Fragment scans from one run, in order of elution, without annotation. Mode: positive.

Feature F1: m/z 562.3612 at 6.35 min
mz;int (%)
89.0619;16
133.0808;25
189.1133;17
247.0877;17
351.2513;18
427.1012;17
450.7302;19
465.3766;38
482.4048;100
527.3131;35

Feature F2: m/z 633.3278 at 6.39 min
mz;int (%)
133.0917;13
145.1057;12
163.1566;11
194.9979;10
201.1275;11
263.1515;10
439.3738;12
553.4346;14
629.0797;12
633.3251;100

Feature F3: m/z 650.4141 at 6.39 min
mz;int (%)
133.0854;18
150.1002;18
183.2114;23
223.1576;19
273.2150;18
501.2846;19
503.3118;18
553.4159;22
570.4653;100
571.4596;43

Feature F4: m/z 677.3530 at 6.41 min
mz;int (%)
133.0830;10
146.0940;12
177.1145;10
200.1223;11
225.1279;12
328.2038;10
406.2615;10
557.4005;19
577.4177;14
677.3530;100

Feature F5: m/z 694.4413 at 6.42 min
mz;int (%)
85.0996;44
133.0864;44
177.1133;41
209.1077;48
227.1967;66
283.1852;41
361.7195;43
576.9507;47
614.4935;63
615.4886;100

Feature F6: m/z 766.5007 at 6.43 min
mz;int (%)
97.1001;25
99.1164;28
133.0861;36
177.1091;28
191.1444;27
209.1144;27
250.1626;25
269.2435;25
759.3137;30
766.4992;100

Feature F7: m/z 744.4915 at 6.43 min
mz;int (%)
133.0866;26
146.0938;25
155.0973;23
177.1101;30
277.0993;24
289.2606;24
673.9331;25
735.9719;29
737.9975;23
744.4933;100

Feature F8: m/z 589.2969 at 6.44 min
mz;int (%)
133.0871;26
184.9833;17
233.1469;16
257.2463;16
378.2639;18
395.1074;16
469.3574;18
512.4156;39
538.8609;17
589.2956;100

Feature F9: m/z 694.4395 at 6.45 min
mz;int (%)
177.1171;42
183.2058;44
199.1362;46
315.1934;43
409.1954;60
435.7681;45
600.4631;44
614.3676;43
614.4799;100
615.4837;61

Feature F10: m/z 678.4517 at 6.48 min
mz;int (%)
279.2279;51
291.2299;100
309.1277;48
315.2923;45
349.1679;51
447.2844;48
557.3966;69
646.3027;46
670.9260;69
678.4523;70

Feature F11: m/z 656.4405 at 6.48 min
mz;int (%)
155.0948;39
173.0844;41
227.2022;100
286.7152;42
339.7231;53
561.3935;65
575.4132;84
576.4116;42
647.9186;57
654.4167;53

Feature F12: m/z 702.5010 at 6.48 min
mz;int (%)
89.0612;12
127.0796;11
133.0841;16
227.2006;100
228.2045;19
247.2033;12
605.4211;18
619.4608;11
700.4803;11
702.5005;36

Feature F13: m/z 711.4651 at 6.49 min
mz;int (%)
87.0416;45
133.0866;42
255.2315;40
295.2059;40
315.2887;43
470.7200;42
614.4819;100
615.4847;45
708.4556;42
709.3578;60

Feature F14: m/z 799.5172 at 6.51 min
mz;int (%)
117.0896;25
168.1071;25
189.0395;29
217.1426;48
223.1516;39
227.1277;29
264.1823;27
702.5347;100
703.5364;54
707.4870;33

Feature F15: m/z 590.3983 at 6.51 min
mz;int (%)
177.1185;93
189.0586;97
247.2044;81
317.7115;84
372.2542;84
449.7854;80
469.3712;80
471.3371;84
581.8942;100
582.3928;86

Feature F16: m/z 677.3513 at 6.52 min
mz;int (%)
109.1036;22
121.0658;22
219.1399;25
239.0883;20
251.1731;25
278.1793;22
297.1870;24
348.2548;21
557.3977;21
677.3522;100

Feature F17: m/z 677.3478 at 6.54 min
mz;int (%)
85.1015;86
114.0995;77
115.0763;100
167.0931;79
177.1118;79
251.1480;71
284.2534;81
419.3313;76
594.3174;84
597.3793;72

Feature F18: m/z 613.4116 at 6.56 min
mz;int (%)
111.1187;57
144.0801;58
281.1881;50
389.2928;56
395.1472;53
475.2294;65
531.3829;61
583.3908;56
595.3886;100
613.4147;56

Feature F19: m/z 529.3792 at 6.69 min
mz;int (%)
87.0435;31
133.0836;97
165.0896;36
239.1598;33
315.1888;32
428.2517;53
521.3704;100
523.3306;31
523.8644;32
529.3741;53

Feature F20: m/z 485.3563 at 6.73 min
mz;int (%)
89.0600;38
124.0833;43
133.0849;100
188.1058;46
265.0747;37
275.8862;38
309.2186;40
384.2401;38
476.8365;57
477.3410;94

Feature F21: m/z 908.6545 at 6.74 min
mz;int (%)
89.0581;20
133.0858;38
134.0918;24
166.0897;24
177.1117;33
220.1239;25
221.1414;25
257.2490;21
383.1828;32
908.6504;100

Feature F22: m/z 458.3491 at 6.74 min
mz;int (%)
91.0578;64
133.0837;100
133.1037;55
150.9366;72
248.2108;58
291.2469;60
315.1766;72
363.2159;66
441.3231;59
442.3295;56

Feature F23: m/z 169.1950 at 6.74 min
mz;int (%)
113.1459;100

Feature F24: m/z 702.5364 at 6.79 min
mz;int (%)
102.0674;22
127.1469;29
133.0851;25
133.1107;23
157.0943;21
177.0960;20
199.1617;23
233.0834;22
267.2804;19
702.5349;100

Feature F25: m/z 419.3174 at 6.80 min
mz;int (%)
116.0679;62
133.0878;79
176.1317;67
177.1224;72
222.1461;100
283.1751;64
401.1050;74
401.2245;65
401.8061;62
403.1780;74

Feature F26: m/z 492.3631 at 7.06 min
mz;int (%)
133.0830;100
177.1123;57
243.2247;36
308.1635;35
392.7459;52
393.2467;48
483.8571;44
484.3547;40
484.8529;36
486.3264;47

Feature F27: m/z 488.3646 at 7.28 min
mz;int (%)
129.0933;9
202.1693;13
219.1136;10
265.1397;10
322.1421;12
336.8459;10
389.3127;12
439.3615;11
470.4315;9
488.3629;100

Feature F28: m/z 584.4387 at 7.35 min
mz;int (%)
85.1033;27
113.1290;27
121.9621;29
243.1228;24
366.8530;22
430.7574;25
529.3878;26
539.4614;29
568.4919;23
584.4407;100

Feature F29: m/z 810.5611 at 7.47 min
mz;int (%)
199.1252;32
203.1428;28
297.2043;31
323.1884;31
372.1993;31
425.1359;33
477.2166;32
497.1805;31
666.2868;33
810.5582;100

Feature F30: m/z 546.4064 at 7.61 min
mz;int (%)
115.9587;9
122.1005;9
238.1886;9
442.2537;10
526.4175;10
528.4780;9
536.3677;9
541.9003;12
544.4503;9
546.4058;100

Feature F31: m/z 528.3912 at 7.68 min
mz;int (%)
91.0559;40
145.0791;43
166.0819;40
221.1392;43
386.2506;46
406.2458;44
414.7596;70
519.8718;100
520.3766;59
522.3530;65

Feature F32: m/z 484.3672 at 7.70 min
mz;int (%)
89.0580;81
102.0664;47
133.0861;87
177.1111;95
362.2214;100
475.8595;71
476.3553;65
476.8515;64
478.3261;53
478.8288;44

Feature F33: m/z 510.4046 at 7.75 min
mz;int (%)
89.0581;56
133.0868;58
135.1089;36
143.1105;43
265.1815;35
283.1769;57
413.2873;43
455.2560;35
493.4174;100
510.4048;93

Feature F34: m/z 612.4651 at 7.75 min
mz;int (%)
87.0458;46
99.1129;20
152.9927;21
175.0951;22
201.1302;22
260.1362;21
366.2894;23
466.8762;21
597.3690;23
612.4663;100

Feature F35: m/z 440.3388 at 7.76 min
mz;int (%)
89.0587;57
133.0886;57
147.1506;62
168.1044;50
199.1222;50
244.1559;50
318.1970;100
326.6985;52
329.2017;69
432.8407;55

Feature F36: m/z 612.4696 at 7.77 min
mz;int (%)
87.0434;38
117.0917;38
189.1159;34
255.2346;39
261.1536;33
280.8513;36
299.2053;41
319.2403;35
517.7339;40
612.4620;100

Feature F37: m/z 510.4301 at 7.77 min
mz;int (%)
117.0960;27
127.1087;24
133.0807;33
177.1117;25
299.2947;25
311.1828;24
315.2957;33
382.3267;29
493.4098;100
498.4929;30

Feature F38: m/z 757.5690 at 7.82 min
mz;int (%)
107.0082;50
181.0863;50
265.1589;57
283.1749;52
329.1803;51
539.4058;48
547.3251;50
754.9542;49
755.7300;57
757.5750;100

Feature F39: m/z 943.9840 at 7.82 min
mz;int (%)
100.9676;55
107.9686;39
227.2055;37
389.9794;38
511.3533;43
553.3644;44
715.1018;39
801.5280;56
872.6949;38
943.9936;100

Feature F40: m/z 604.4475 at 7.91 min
mz;int (%)
114.0930;7
145.1007;7
148.1192;8
166.0922;6
424.7501;7
444.2496;7
601.4314;8
601.4943;6
602.4183;15
604.4481;100

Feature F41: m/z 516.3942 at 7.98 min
mz;int (%)
121.0964;20
132.9845;20
177.1117;18
201.1500;24
243.1413;20
371.2523;18
457.7209;18
482.3849;18
507.3513;24
516.3936;100

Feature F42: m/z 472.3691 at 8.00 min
mz;int (%)
95.0852;27
118.0963;21
135.0003;24
204.0816;26
215.1792;23
326.2976;21
351.9484;22
361.7987;29
438.3242;21
472.3660;100

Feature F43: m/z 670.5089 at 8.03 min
mz;int (%)
83.0508;27
133.0855;36
189.0943;24
243.1910;28
279.1916;30
293.1093;29
429.3559;31
585.3421;28
655.4118;28
670.5093;100

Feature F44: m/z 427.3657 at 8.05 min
mz;int (%)
135.1128;30
141.0963;22
149.1308;31
153.1031;48
226.9599;23
292.2759;26
367.3338;40
384.3600;25
410.3627;25
427.3696;100

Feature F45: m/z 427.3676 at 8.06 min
mz;int (%)
111.0831;47
175.1427;49
177.1712;60
184.8862;47
189.1512;56
216.9238;59
228.1956;52
325.2787;50
368.3395;51
427.3724;100

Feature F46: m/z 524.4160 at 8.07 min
mz;int (%)
133.0881;42
257.2428;45
310.2755;42
381.3276;54
395.2026;43
479.3900;47
480.3991;56
507.4322;57
522.3512;53
524.4233;100

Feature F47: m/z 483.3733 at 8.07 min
mz;int (%)
157.1217;24
213.1168;22
239.1437;20
241.7825;19
282.0722;19
463.4081;21
464.3672;23
465.3508;22
481.3638;44
483.3799;100

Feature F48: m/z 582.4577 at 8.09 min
mz;int (%)
87.0427;59
88.0480;29
177.1172;22
209.1222;27
226.9482;25
285.2777;28
449.3433;23
545.3430;22
546.2567;27
582.4577;100

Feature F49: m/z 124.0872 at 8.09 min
mz;int (%)
123.0955;22
124.0878;100

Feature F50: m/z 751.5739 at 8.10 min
mz;int (%)
115.0764;49
115.1114;77
117.0897;45
173.1513;100
216.1283;46
233.1720;48
242.1754;53
255.2255;45
392.7801;49
751.5693;52

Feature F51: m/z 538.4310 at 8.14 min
mz;int (%)
87.0429;33
140.0662;21
216.9149;28
218.9222;27
264.8548;24
301.1687;21
305.9137;23
348.1435;23
535.4723;31
538.4318;100

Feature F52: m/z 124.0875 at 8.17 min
mz;int (%)
122.9698;41
123.0924;49
124.0346;39
124.0501;36
124.0863;100

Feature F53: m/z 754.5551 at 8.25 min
mz;int (%)
115.1123;85
173.1541;94
175.1295;100
181.9489;94
201.1163;86
214.1570;88
233.1703;92
751.5661;94
751.8392;95
754.5488;97

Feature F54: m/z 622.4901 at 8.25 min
mz;int (%)
113.1375;51
132.9846;48
141.0845;47
184.8951;46
199.1140;73
215.1327;59
223.0656;57
227.2042;100
255.2285;46
283.1785;46

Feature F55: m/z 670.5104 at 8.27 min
mz;int (%)
89.0614;45
135.0050;40
233.1842;48
294.9363;43
302.2150;51
381.2782;41
391.8427;44
404.7642;44
415.2581;57
670.5112;100

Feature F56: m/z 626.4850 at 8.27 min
mz;int (%)
119.0835;16
135.0997;14
261.1441;17
337.1012;15
343.2278;17
395.3686;15
465.3981;19
582.4762;15
609.4702;28
626.4893;100

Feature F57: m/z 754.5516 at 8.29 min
mz;int (%)
115.0720;26
173.1537;100
177.0087;25
227.2386;29
272.2015;32
307.7419;31
361.2621;30
545.9683;35
751.5175;27
752.0911;46

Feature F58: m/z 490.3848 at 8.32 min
mz;int (%)
81.0298;32
115.1117;59
173.1544;100
230.8157;32
233.1836;26
243.1663;31
261.2003;30
269.7137;31
302.3188;29
372.2530;32

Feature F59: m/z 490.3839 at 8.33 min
mz;int (%)
81.0305;74
101.0976;36
115.1125;100
131.0840;35
157.1292;34
173.1540;74
199.1336;46
233.1705;41
473.2868;36
481.8875;36

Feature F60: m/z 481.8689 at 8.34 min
mz;int (%)
115.0720;63
115.1105;100
117.0867;52
173.1557;82
175.1305;57
216.9267;57
232.1919;47
267.2024;43
284.8167;52
342.7934;43

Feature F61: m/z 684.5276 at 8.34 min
mz;int (%)
87.0419;35
153.0493;32
310.1424;37
344.7912;32
515.1727;35
576.7883;36
599.6991;37
642.6493;35
667.0514;42
684.5186;100

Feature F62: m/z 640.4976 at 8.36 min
mz;int (%)
87.0442;46
266.2545;31
286.8030;30
308.8380;35
359.1984;30
453.3850;31
584.4577;29
637.4562;32
638.4736;31
640.4980;100

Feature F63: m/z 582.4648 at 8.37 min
mz;int (%)
135.1047;98
171.0246;66
177.1093;69
216.7921;66
252.8786;100
284.8168;77
341.7343;75
354.9161;88
515.7327;67
534.6935;72

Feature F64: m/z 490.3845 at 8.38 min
mz;int (%)
83.0853;43
90.9783;51
115.1187;57
117.0936;42
173.1535;100
174.1620;44
197.2279;58
214.1630;81
231.1946;47
475.3946;72

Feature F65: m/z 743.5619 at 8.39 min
mz;int (%)
89.0629;85
101.0957;96
197.0856;90
199.1674;86
241.2019;100
291.1998;84
311.3011;84
314.2417;82
421.1246;82
480.4053;89

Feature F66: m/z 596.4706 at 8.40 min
mz;int (%)
87.0531;19
107.9687;17
136.9058;17
173.1212;17
327.2011;20
477.2296;17
537.4089;17
577.4429;19
582.5128;22
596.4697;100

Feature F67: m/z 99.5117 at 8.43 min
mz;int (%)
95.4286;59
95.6287;36
99.5107;100

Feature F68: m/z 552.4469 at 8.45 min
mz;int (%)
87.0420;71
131.0794;59
173.1550;54
183.9978;60
207.2088;46
298.2673;63
325.1925;70
343.8466;50
492.3823;49
552.4535;100

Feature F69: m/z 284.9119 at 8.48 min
mz;int (%)
85.0977;94
103.0740;81
115.0762;98
115.9608;84
153.1280;83
166.1128;84
216.9207;89
233.2077;98
243.1351;100
258.8841;73

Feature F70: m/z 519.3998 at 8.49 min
mz;int (%)
101.0955;59
117.0910;92
204.0247;52
214.1540;100
222.0334;47
269.7158;91
285.8373;53
347.3020;53
351.1805;50
488.3368;48

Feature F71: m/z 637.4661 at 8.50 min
mz;int (%)
83.0978;30
155.0997;26
329.2394;36
494.2409;29
628.9521;26
629.9469;33
631.4270;33
635.4938;39
635.5726;27
637.4638;100

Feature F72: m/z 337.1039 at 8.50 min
mz;int (%)
170.0404;23
184.8860;21
221.1573;14
252.1537;19
337.1053;100

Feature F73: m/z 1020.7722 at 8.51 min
mz;int (%)
115.1112;22
173.1558;29
174.1544;16
175.1303;15
231.2002;18
407.3115;16
496.3779;15
643.5662;18
805.3423;16
1020.7720;100

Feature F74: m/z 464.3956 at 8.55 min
mz;int (%)
87.0426;100
90.9726;47
158.0776;47
184.8862;52
207.9794;40
226.9552;54
300.8067;45
352.8516;41
359.1945;36
403.3577;42

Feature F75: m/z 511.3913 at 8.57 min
mz;int (%)
115.1137;100
117.0909;40
145.1247;32
173.1536;69
174.1583;30
175.1296;47
232.1963;60
233.1754;32
365.2971;33
388.9240;30

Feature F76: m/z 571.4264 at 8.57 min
mz;int (%)
85.0959;52
101.0595;57
124.0766;51
133.0843;52
173.1000;55
199.1306;50
267.1177;53
341.3592;52
562.9161;100
569.4031;53

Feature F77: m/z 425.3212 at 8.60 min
mz;int (%)
90.9782;50
101.0616;47
118.9686;48
127.1154;100
173.1524;55
184.8915;45
205.1906;44
296.8649;40
322.2418;46
425.3209;87

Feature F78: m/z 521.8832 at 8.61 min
mz;int (%)
115.1117;45
117.0895;35
173.1561;75
185.1361;41
214.1548;100
243.1788;23
249.2081;52
272.1963;48
517.1287;23
521.8772;33

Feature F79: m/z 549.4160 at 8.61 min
mz;int (%)
102.0855;44
133.0819;100
155.1817;42
295.6812;43
406.2377;46
532.6499;44
540.9097;75
541.4028;43
543.8896;46
549.4080;48

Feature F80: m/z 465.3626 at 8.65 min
mz;int (%)
109.1017;100
144.1114;60
170.9935;61
183.2089;75
226.9529;63
228.1778;65
239.1379;65
284.8069;61
424.3292;60
428.3765;63

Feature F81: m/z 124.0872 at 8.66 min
mz;int (%)
80.0422;19
124.0866;100

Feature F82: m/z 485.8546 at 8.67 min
mz;int (%)
83.0599;76
102.0674;66
117.0897;66
134.1035;69
175.1149;66
177.1155;82
193.1259;78
340.2037;100
380.2815;78
404.7525;84

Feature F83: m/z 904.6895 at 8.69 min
mz;int (%)
89.0657;29
133.0827;68
199.1674;31
230.1910;29
261.1861;25
336.2296;26
343.2391;35
385.3729;28
548.6381;28
904.6887;100

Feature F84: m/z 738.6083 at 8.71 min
mz;int (%)
145.1237;100
185.1460;31
217.1833;30
289.2365;31
399.9676;21
433.3547;33
466.2888;21
578.4803;27
721.5770;25
738.6111;30

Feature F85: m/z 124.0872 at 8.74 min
mz;int (%)
105.9599;7
124.0859;100

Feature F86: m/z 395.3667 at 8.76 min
mz;int (%)
81.0680;50
97.0981;20
121.1029;25
133.0982;22
145.1038;25
184.8886;22
226.9519;20
230.2027;20
347.7575;23
395.3611;100

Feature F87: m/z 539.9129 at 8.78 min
mz;int (%)
81.0286;52
101.0960;47
115.1132;33
117.0898;64
157.1181;31
173.1548;100
175.1369;32
184.8941;35
233.1717;67
269.7134;32

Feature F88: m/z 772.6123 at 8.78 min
mz;int (%)
133.0968;32
141.1670;30
155.1468;33
168.0374;29
256.2296;31
291.2332;50
388.9984;29
672.3187;30
745.6642;31
772.6165;100

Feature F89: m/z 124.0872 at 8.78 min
mz;int (%)
123.0534;17
123.0904;64
123.9614;21
124.0348;24
124.0860;100

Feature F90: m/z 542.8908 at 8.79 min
mz;int (%)
81.0292;55
115.1107;54
117.0905;73
133.0886;39
160.8236;39
173.1535;100
231.1925;78
291.2129;40
358.8024;43
540.4356;41

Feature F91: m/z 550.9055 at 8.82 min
mz;int (%)
99.0790;59
101.0957;54
115.1120;93
117.0927;100
173.1533;90
175.1297;69
214.1540;60
231.1983;52
487.3275;58
550.9031;63

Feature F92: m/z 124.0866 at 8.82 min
mz;int (%)
123.0095;6
123.8598;6
124.0370;11
124.0860;100

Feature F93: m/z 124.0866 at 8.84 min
mz;int (%)
123.0908;11
124.0873;100

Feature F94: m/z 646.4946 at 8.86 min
mz;int (%)
113.1355;84
143.1084;76
175.1307;100
215.1913;89
221.1519;73
273.1825;79
538.4191;80
576.7652;74
639.4590;84
646.4958;98

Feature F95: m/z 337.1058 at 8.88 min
mz;int (%)
82.9603;28
89.0582;26
101.0577;28
151.0125;31
176.9131;38
250.1221;26
252.8870;39
253.0704;27
294.1586;27
337.1071;100

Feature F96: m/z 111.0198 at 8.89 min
mz;int (%)
99.5115;52
108.5157;100
109.0185;10

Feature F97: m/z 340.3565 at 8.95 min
mz;int (%)
80.9445;11
99.0788;15
148.1216;11
149.1152;14
192.1075;13
208.9120;17
268.8946;9
270.9457;11
296.8956;13
340.3573;100

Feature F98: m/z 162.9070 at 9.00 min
mz;int (%)
114.9524;81
118.0724;40
162.9064;100

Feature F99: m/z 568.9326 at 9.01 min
mz;int (%)
99.0801;54
115.1118;51
173.1518;100
173.1786;34
215.1588;32
233.1743;74
234.1771;34
269.7218;35
270.2133;33
289.2373;32

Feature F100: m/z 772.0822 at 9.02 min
mz;int (%)
115.1036;56
173.1542;69
214.1540;53
231.1932;66
233.1785;100
235.1028;59
245.1168;55
281.2014;58
465.3484;56
569.4069;61

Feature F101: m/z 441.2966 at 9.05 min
mz;int (%)
89.0712;65
175.1356;100
206.9056;67
226.9478;68
284.8131;64
370.7391;100
381.1265;71
392.8307;77
394.9810;81
403.2016;81

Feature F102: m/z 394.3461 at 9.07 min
mz;int (%)
90.0571;39
90.9789;58
184.8941;45
195.1004;42
226.9538;40
232.8920;39
322.2581;42
346.7853;41
372.2142;54
394.3457;100

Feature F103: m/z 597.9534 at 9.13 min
mz;int (%)
81.0305;56
115.1094;100
117.0899;65
173.1538;62
184.8943;44
199.1251;35
214.1575;37
225.0920;37
243.1724;64
367.2681;47

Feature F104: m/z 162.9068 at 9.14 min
mz;int (%)
116.9563;31
119.0120;49
135.9722;33
136.0951;33
141.9619;38
162.9090;100

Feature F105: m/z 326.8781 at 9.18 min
mz;int (%)
90.9772;78
107.9687;56
138.9111;41
140.0709;40
158.9634;100
222.9497;61
258.8170;49
261.7484;41
279.9028;44
282.8272;44

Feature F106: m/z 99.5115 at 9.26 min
mz;int (%)
75.9118;100
80.9375;62

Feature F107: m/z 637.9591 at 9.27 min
mz;int (%)
103.0720;34
115.1100;36
173.1549;100
184.8842;36
206.0973;39
214.1535;41
231.1994;43
270.2265;52
342.2231;40
472.1317;37

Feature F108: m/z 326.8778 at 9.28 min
mz;int (%)
90.9807;37
91.9821;37
127.1176;30
158.9624;100
233.8213;36
235.8990;31
261.9123;54
262.8945;30
284.8030;32
309.2220;44

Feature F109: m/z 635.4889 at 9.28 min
mz;int (%)
115.1123;74
173.1553;100
215.1704;47
249.2046;46
262.2019;46
299.7385;44
327.7634;47
468.3722;43
626.9740;52
628.4312;57

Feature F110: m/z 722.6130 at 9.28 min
mz;int (%)
133.0936;34
186.1234;32
227.2027;41
241.2169;41
255.2355;60
256.2337;42
283.2607;100
302.7023;30
720.6365;40
722.6086;37

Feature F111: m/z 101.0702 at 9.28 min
mz;int (%)
82.9366;42
83.5188;5
101.0702;100

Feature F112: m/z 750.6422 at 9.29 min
mz;int (%)
115.1124;32
255.2273;83
256.2430;30
283.2637;100
285.2695;32
315.8431;30
527.4179;39
636.7610;34
706.0031;35
750.6411;65

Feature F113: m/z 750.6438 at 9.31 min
mz;int (%)
151.0096;20
199.0882;16
226.9534;16
269.2447;40
283.2614;100
291.2294;21
296.1796;17
412.7452;17
587.1407;18
750.6416;38

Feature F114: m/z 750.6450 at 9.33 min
mz;int (%)
111.0431;33
117.0894;49
171.1386;33
200.9609;33
255.2372;64
269.2487;76
283.2610;94
347.2422;36
749.0005;34
750.6467;100

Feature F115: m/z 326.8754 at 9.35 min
mz;int (%)
90.9755;100
158.9664;72
159.9650;24
162.9033;26
208.9177;23
208.9406;24
235.8958;24
253.8928;26
263.8945;39
280.9111;23

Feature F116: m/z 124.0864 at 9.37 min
mz;int (%)
81.0519;5
124.0863;100

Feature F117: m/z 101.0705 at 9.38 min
mz;int (%)
100.0926;50
100.1125;46
101.0056;34
101.0719;100

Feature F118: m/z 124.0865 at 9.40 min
mz;int (%)
123.0844;9
123.1043;11
123.9616;8
124.0870;100

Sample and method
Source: Homo sapiens
Acquired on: maXis
Clinical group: healthy
Method: C18 positive ESI, maXis Q-TOF
Treatment: personal products before study
Material: skin swab, Arm
Time: week 0.5
Study: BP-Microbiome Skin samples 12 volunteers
